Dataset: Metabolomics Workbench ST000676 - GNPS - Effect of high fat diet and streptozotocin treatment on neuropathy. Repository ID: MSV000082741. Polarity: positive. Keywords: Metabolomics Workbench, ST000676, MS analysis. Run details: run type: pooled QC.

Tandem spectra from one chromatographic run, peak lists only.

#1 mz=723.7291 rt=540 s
Major (above 25% of base peak): [723.730; 663.453]
Minor (below 25%): [706.594; 706.509; 664.464; 650.646; 632.638; 607.399; 551.357; 551.331; 495.266; 426.364; 370.341; 369.347; 88.114; 59.064]

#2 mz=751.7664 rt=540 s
Major (above 25% of base peak): [751.766; 710.387; 88.113]
Minor (below 25%): [749.157; 711.397; 709.377; 692.498; 646.661; 632.645; 632.616; 264.260; 102.129; 89.116]

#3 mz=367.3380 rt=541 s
Major (above 25% of base peak): [367.340; 89.116; 88.113]
Minor (below 25%): [322.316]

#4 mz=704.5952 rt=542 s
Major (above 25% of base peak): [669.555; 369.352; 184.072]
Minor (below 25%): [702.534; 686.676; 669.581; 367.342; 365.318; 301.216; 243.212; 185.079]

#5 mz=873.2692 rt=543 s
Major (above 25% of base peak): [873.262]
Minor (below 25%): [866.661; 856.709; 855.760; 855.741; 855.718; 855.701; 837.714; 815.735; 814.564; 786.638; 786.610; 786.583; 688.622; 687.647; 687.609; 598.479; 575.479; 184.071; 59.068; 59.061]

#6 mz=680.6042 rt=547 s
Major (above 25% of base peak): [663.453; 607.387]
Minor (below 25%): [645.561; 551.327; 495.268; 439.203; 369.353; 367.337]

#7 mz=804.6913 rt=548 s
Major (above 25% of base peak): [804.683]
Minor (below 25%): [787.642; 745.485; 689.663; 686.664; 621.490; 621.456; 599.506; 577.512; 575.516; 575.491; 573.494; 495.443; 493.427; 414.268; 413.266; 184.074]

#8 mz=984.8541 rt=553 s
Major (above 25% of base peak): [706.615; 671.576; 369.352]
Minor (below 25%): [967.749; 966.817; 949.793; 949.760; 902.690; 897.706; 879.753; 688.614; 667.533; 603.533; 367.335; 303.231; 88.112]

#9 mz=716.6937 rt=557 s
Major (above 25% of base peak): [716.691]
Minor (below 25%): [714.393; 698.676; 609.251; 59.062]

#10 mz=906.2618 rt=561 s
Major (above 25% of base peak): [906.260]
Minor (below 25%): [895.745; 889.229; 870.746; 503.109; 429.087; 415.039; 355.067; 341.018; 295.096; 281.050; 266.997; 221.084; 207.032; 147.065]

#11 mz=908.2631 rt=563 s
Major (above 25% of base peak): [908.259]
Minor (below 25%): [891.718; 891.674; 891.249; 891.211; 599.504; 597.486; 505.111; 431.087; 430.091; 429.091; 357.070; 356.070; 355.070; 343.019; 342.018; 341.018; 297.102; 283.050; 282.051; 281.052; 221.084; 184.073]

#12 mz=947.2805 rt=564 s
Major (above 25% of base peak): [947.288]
Minor (below 25%): [945.727; 887.645; 883.781; 690.519; 664.500; 59.063]

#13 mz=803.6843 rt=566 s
Major (above 25% of base peak): [803.685; 413.266]
Minor (below 25%): [785.762; 184.073; 59.062]

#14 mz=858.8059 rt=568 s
Major (above 25% of base peak): [841.689; 547.470]
Minor (below 25%): [717.674; 613.480; 601.518; 599.500; 575.504; 573.494; 561.449; 549.492; 184.073]

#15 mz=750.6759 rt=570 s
Major (above 25% of base peak): [549.491; 477.394; 453.395; 451.376; 88.113]
Minor (below 25%): [732.722; 591.527; 577.512; 575.496; 563.540; 563.516; 550.578; 540.548; 521.453; 505.422; 493.424; 479.415; 465.398; 463.378]

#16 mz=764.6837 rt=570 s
Major (above 25% of base peak): [764.677]
Minor (below 25%): [747.643; 705.472; 603.542; 579.536; 577.529; 575.504; 553.507; 549.491; 547.471; 521.460; 519.439; 505.416; 496.446; 493.423; 491.413; 467.407; 465.393; 319.254; 184.070; 102.129]

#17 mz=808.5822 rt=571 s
Major (above 25% of base peak): [808.580; 577.519]
Minor (below 25%): [806.076; 750.610; 749.528; 749.502; 625.518; 603.530; 549.502; 549.479; 523.470; 521.456; 184.073; 88.113]

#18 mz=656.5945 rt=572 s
Major (above 25% of base peak): [656.600; 369.352]
Minor (below 25%): [639.572; 591.368; 439.377; 271.229]

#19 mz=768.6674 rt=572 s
Major (above 25% of base peak): [768.679]
Minor (below 25%): [751.634; 743.646; 709.619; 669.554; 627.549; 627.521; 627.492; 551.475; 550.470; 533.449; 522.448; 496.427; 469.410; 465.355; 423.322; 397.374; 397.308; 395.294; 369.352; 341.314; 301.214; 219.132; 217.190; 205.117; 191.106; 184.073; 177.092; 175.148; 151.074; 149.130; 135.120; 124.997; 123.118; 109.101; 95.088]

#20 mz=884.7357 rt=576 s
Major (above 25% of base peak): [884.746; 575.503]
Minor (below 25%): [867.706; 625.521; 611.469; 601.520; 600.507; 599.504; 573.487; 549.486]

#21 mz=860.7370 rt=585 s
Major (above 25% of base peak): [860.727]
Minor (below 25%): [843.705; 825.701; 675.626; 603.552; 587.468; 577.522; 575.505; 573.491; 551.501; 549.488; 339.280; 313.274; 88.112]

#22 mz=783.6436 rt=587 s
Major (above 25% of base peak): [783.645]
Minor (below 25%): [781.150; 781.099; 724.497; 600.498; 523.507; 523.456; 501.408; 501.372; 495.436; 467.410; 185.074; 184.073; 59.062]

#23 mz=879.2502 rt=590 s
Major (above 25% of base peak): [879.253; 571.469; 355.070]
Minor (below 25%): [851.743; 843.784; 797.696; 797.648; 605.467; 599.510; 597.500; 597.474; 593.486; 575.501; 573.520; 573.486; 573.468; 519.122; 503.090; 447.134; 447.109; 446.114; 445.137; 445.124; 430.084; 429.100; 429.078; 373.108; 372.091; 371.109; 356.066; 342.015; 341.022; 297.087; 281.052; 223.069; 184.070]

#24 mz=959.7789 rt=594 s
Major (above 25% of base peak): [959.782]
Minor (below 25%): [956.656; 923.713; 901.723; 900.687; 899.705; 874.722; 874.683; 872.709; 797.660; 59.064]

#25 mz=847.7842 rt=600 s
Major (above 25% of base peak): [830.719; 602.511; 601.508; 600.505; 576.496; 575.494; 574.483; 551.493; 550.483; 549.477; 548.471; 547.463]
Minor (below 25%): [845.051; 829.725; 812.707; 760.591; 662.620; 604.529; 603.522; 599.496; 578.511; 577.510; 573.478; 572.473; 552.495; 546.460; 263.233]

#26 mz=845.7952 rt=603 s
Major (above 25% of base peak): [828.716; 600.505; 576.504; 574.491; 573.486; 572.475; 571.470; 550.490; 549.487; 548.475; 547.471; 546.459]
Minor (below 25%): [843.042; 810.704; 604.537; 603.533; 602.521; 601.520; 599.502; 578.521; 577.521; 575.502; 552.506; 551.502; 545.455; 524.475; 523.471; 522.461; 314.278; 313.273; 311.258; 262.223; 261.220; 243.212]

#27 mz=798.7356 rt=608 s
Major (above 25% of base peak): [798.734]
Minor (below 25%): [796.174; 781.712; 581.542; 580.529; 580.511; 579.524; 577.515; 555.532; 554.515; 553.513; 553.492; 552.505; 551.499; 550.477; 549.492; 527.491; 526.479; 525.467; 525.432; 524.462; 523.474; 523.452; 522.463; 522.442; 521.479; 521.457; 499.463; 499.440; 498.442; 497.456; 496.444; 495.447; 495.417; 391.287; 184.068]

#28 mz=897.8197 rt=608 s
Major (above 25% of base peak): [880.747; 624.508; 602.521; 601.519; 600.506; 599.503; 598.491; 597.487; 576.506; 575.503]
Minor (below 25%): [894.904; 862.738; 652.536; 626.521; 625.519; 623.503; 604.536; 603.534; 578.519; 574.490; 573.486; 550.489; 549.485; 340.292; 339.288; 338.276; 337.273; 313.271; 288.238; 287.236; 269.225; 261.221]

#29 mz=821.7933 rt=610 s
Major (above 25% of base peak): [576.507; 575.504; 550.493; 548.477; 547.473; 524.476; 523.473; 522.461; 521.458]
Minor (below 25%): [819.115; 804.716; 604.539; 603.536; 578.523; 577.518; 549.488; 520.443; 519.441; 263.237]

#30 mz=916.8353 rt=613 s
Major (above 25% of base peak): [916.826]
Minor (below 25%): [899.775; 898.850; 856.729; 617.511; 615.504; 612.606; 605.547; 603.534; 601.517; 577.522; 264.267; 88.113; 59.063]

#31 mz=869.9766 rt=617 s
Major (above 25% of base peak): [852.738; 852.701; 782.570; 609.564; 600.498; 599.506; 598.488; 589.610; 588.597; 577.528; 573.507; 572.587; 572.472; 524.488; 184.072; 88.114]
Minor (below 25%): [599.483]

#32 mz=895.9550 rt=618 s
Major (above 25% of base peak): [878.791; 878.742; 623.511; 614.624; 575.509; 551.500]
Minor (below 25%): [879.743; 830.663; 623.482; 622.475; 615.615; 613.617; 579.520; 573.487; 550.487; 264.262; 263.256; 262.251]

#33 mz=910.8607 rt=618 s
Major (above 25% of base peak): [893.759; 892.849; 611.502; 589.518]
Minor (below 25%): [907.907; 828.719; 651.535; 637.517; 630.617; 625.524; 623.504; 613.515; 612.606; 606.618; 601.523; 591.535; 587.503; 577.520; 575.504; 563.504; 339.289; 337.272; 327.288; 287.236; 269.224; 264.268; 262.254; 203.179]

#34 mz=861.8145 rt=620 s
Major (above 25% of base peak): [844.748; 602.522; 601.518; 588.507; 587.503; 576.507; 575.502; 564.507; 563.504; 562.491; 561.487]
Minor (below 25%): [859.023; 826.739; 604.539; 603.535; 590.523; 589.518; 578.519; 577.520; 574.491; 573.487; 566.522; 565.520; 263.235]

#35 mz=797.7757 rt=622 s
Major (above 25% of base peak): [552.507; 524.475; 523.472]
Minor (below 25%): [580.537; 579.538; 551.502; 496.445; 495.442]

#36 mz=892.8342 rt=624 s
Major (above 25% of base peak): [892.825]
Minor (below 25%): [889.907; 857.708; 827.663; 614.627; 614.603; 607.555; 605.565; 605.541; 579.533; 577.521; 576.510; 575.506; 575.477; 552.503; 551.505; 550.485; 264.270; 88.113; 59.063]

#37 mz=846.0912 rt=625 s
Major (above 25% of base peak): [828.830; 661.605; 575.515; 574.488; 573.497; 563.499; 551.501; 547.477; 546.457; 264.271]
Minor (below 25%): [549.503; 185.069; 184.069]

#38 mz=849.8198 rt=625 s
Major (above 25% of base peak): [578.522; 576.507; 575.504; 552.506; 551.504; 550.491]
Minor (below 25%): [832.748; 604.539; 603.537; 577.519; 549.489; 548.476]

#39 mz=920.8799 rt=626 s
Major (above 25% of base peak): [615.898; 614.895; 613.891]
Minor (below 25%): [616.899; 88.113]

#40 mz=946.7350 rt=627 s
Major (above 25% of base peak): [946.734; 88.113]
Minor (below 25%): [880.740; 664.427; 601.524; 89.116]
